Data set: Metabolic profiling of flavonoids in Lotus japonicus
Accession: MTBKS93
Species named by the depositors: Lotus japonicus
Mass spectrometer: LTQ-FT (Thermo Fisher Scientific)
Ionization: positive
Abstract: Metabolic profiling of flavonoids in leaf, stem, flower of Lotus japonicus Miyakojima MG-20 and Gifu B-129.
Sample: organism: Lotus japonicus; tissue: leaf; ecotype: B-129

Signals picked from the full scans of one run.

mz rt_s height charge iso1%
1127.4789 2483 8.3e3 1 60
572.1187 2483 7.8e3 - -
812.9899 2484 8.2e3 - -
309.9975 2485 2.0e4 1 17
998.1379 2486 9.2e3 - -
727.1712 2489 1.3e4 1 29
998.2300 2491 7.8e3 - -
914.9621 2492 9.0e3 - -
1097.7517 2492 8.4e3 - -
249.2058 2495 1.9e4 1 19
766.3973 2495 1.3e4 - -
235.1803 2496 2.8e4 - -
1106.2344 2496 8.1e3 - -
1220.0565 2496 7.9e3 - -
848.2964 2498 2.8e4 1 49
995.6115 2498 8.5e3 - -
915.2120 2498 8.5e3 - -
309.9975 2499 2.2e4 - -
853.2517 2499 1.6e4 1 50
995.8133 2499 1.3e4 2 90
1106.3458 2499 1.1e4 - -
829.8453 2499 8.0e3 3 185
995.9133 2500 1.3e4 - -
1097.9524 2500 7.8e3 - -
487.2147 2500 7.5e3 - -
905.6503 2501 1.4e4 - -
905.7414 2501 1.1e4 - -
766.3204 2501 9.9e3 - -
1106.5701 2502 1.6e4 - -
652.2234 2502 1.3e4 - -
657.1785 2502 1.3e4 1 33
829.9290 2502 1.1e4 3 120
963.3905 2502 1.0e4 1 43
971.3168 2502 1.0e4 1 38
1244.6379 2502 1.0e4 - -
996.0137 2502 1.0e4 - -
405.2076 2502 9.7e3 - -
996.2137 2502 9.2e3 - -
980.4165 2502 8.4e3 - -
905.2856 2502 8.3e3 - -
998.0479 2502 7.7e3 - -
235.1802 2503 2.6e4 - -
830.0962 2503 1.6e4 - -
996.1149 2503 1.0e4 - -
1245.0144 2503 8.4e3 - -
1106.4586 2504 1.3e4 - -
905.3768 2504 1.2e4 - -
905.4675 2505 1.7e4 - -
830.0126 2505 1.3e4 3 108
1106.7938 2506 1.1e4 - -
304.6418 2506 8.8e3 - -
700.2806 2507 1.4e4 1 34
1106.6814 2509 1.0e4 - -
797.3906 2509 9.1e3 - -
1244.8907 2509 8.1e3 - -
249.2058 2510 1.6e4 - -
905.5583 2510 1.4e4 - -
830.4309 2510 7.7e3 - -
841.2752 2512 2.8e4 1 51
478.2645 2513 9.7e3 1 22
815.2750 2515 1.1e4 - -
850.3118 2515 7.7e3 - -
235.1803 2516 2.6e4 - -
249.2058 2516 1.6e4 - -
459.2224 2522 8.0e3 - -
624.2284 2524 9.0e3 1 39
311.9945 2524 7.9e3 - -
304.6419 2526 9.8e3 - -
308.0005 2529 2.1e4 - -
405.2077 2531 9.3e3 - -
619.2205 2534 2.4e4 1 26
1042.3904 2534 8.3e3 - -
311.9942 2535 7.6e3 - -
235.1803 2536 2.6e4 - -
570.2391 2539 1.0e4 1 34
308.0005 2540 1.9e4 - -
249.2058 2540 1.7e4 - -
235.1803 2547 2.8e4 1 20
249.2058 2547 1.9e4 1 15
975.5150 2549 2.0e4 1 43
560.7875 2549 1.6e4 2 56
633.2725 2549 1.0e4 1 31
981.5018 2549 8.8e3 1 54
457.3674 2549 8.7e3 - -
560.7927 2549 8.5e3 2 105
439.3570 2549 7.6e3 - -
813.4624 2550 2.0e4 1 44
600.7770 2550 1.9e4 2 68
941.5093 2550 1.1e4 1 61
795.4520 2550 1.1e4 1 49
615.3888 2550 9.9e3 1 47
628.3172 2550 8.2e3 - -
309.9975 2551 2.0e4 - -
308.0004 2553 2.1e4 - -
405.2077 2556 9.3e3 - -
309.9975 2558 2.0e4 - -
271.1878 2559 2.7e4 1 19
235.1803 2561 2.7e4 - -
731.8744 2561 1.9e4 2 71
1267.5942 2561 1.6e4 1 69
